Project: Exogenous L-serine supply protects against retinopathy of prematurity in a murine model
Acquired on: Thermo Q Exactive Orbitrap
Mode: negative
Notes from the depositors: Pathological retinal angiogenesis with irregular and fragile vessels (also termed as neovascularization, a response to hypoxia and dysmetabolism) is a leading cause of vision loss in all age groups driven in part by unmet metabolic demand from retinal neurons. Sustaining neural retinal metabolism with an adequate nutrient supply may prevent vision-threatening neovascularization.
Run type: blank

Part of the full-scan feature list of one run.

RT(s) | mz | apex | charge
1321 | 182.9299 | 4.8e4 | -
1323 | 100.9842 | 4.1e5 | 1
1323 | 162.9586 | 2.5e5 | -
1323 | 228.9306 | 1.5e5 | -
1323 | 122.9661 | 1.5e5 | -
1323 | 188.9379 | 1.2e5 | -
1323 | 144.9740 | 1.2e5 | -
1323 | 416.8405 | 9.0e4 | 1
1323 | 310.8764 | 8.7e4 | -
1323 | 334.8950 | 7.9e4 | 1
1323 | 138.9401 | 6.8e4 | -
1323 | 294.9023 | 6.0e4 | -
1323 | 400.8666 | 5.4e4 | 1
1323 | 95.9843 | 5.4e4 | -
1327 | 244.9045 | 1.1e5 | -
1328 | 350.8689 | 8.1e4 | -
1330 | 432.8144 | 4.1e4 | -
1330 | 366.8427 | 4.1e4 | -
1332 | 95.9843 | 4.6e4 | -
1348 | 145.0968 | 5.6e5 | 1
1350 | 114.9349 | 1.9e5 | 1
1350 | 120.0151 | 4.4e4 | -
1352 | 153.1110 | 5.8e4 | -
1357 | 94.9621 | 3.5e4 | -
1363 | 173.1029 | 2.7e5 | 1
1364 | 183.1112 | 1.1e5 | -
1364 | 131.0811 | 5.9e4 | 1
1372 | 114.9348 | 1.8e5 | -
1383 | 188.9378 | 5.0e4 | -
1386 | 114.9348 | 1.6e5 | -
1392 | 114.9349 | 1.8e5 | -
1394 | 94.9958 | 3.5e4 | -
1400 | 94.9624 | 3.6e4 | -
1406 | 194.9044 | 1.1e5 | -
1411 | 94.9627 | 3.6e4 | -
1416 | 94.9622 | 3.6e4 | -
1422 | 94.9957 | 3.7e4 | -
1439 | 94.9625 | 3.8e4 | -
1443 | 114.9348 | 1.7e5 | -
1443 | 94.9959 | 3.7e4 | -
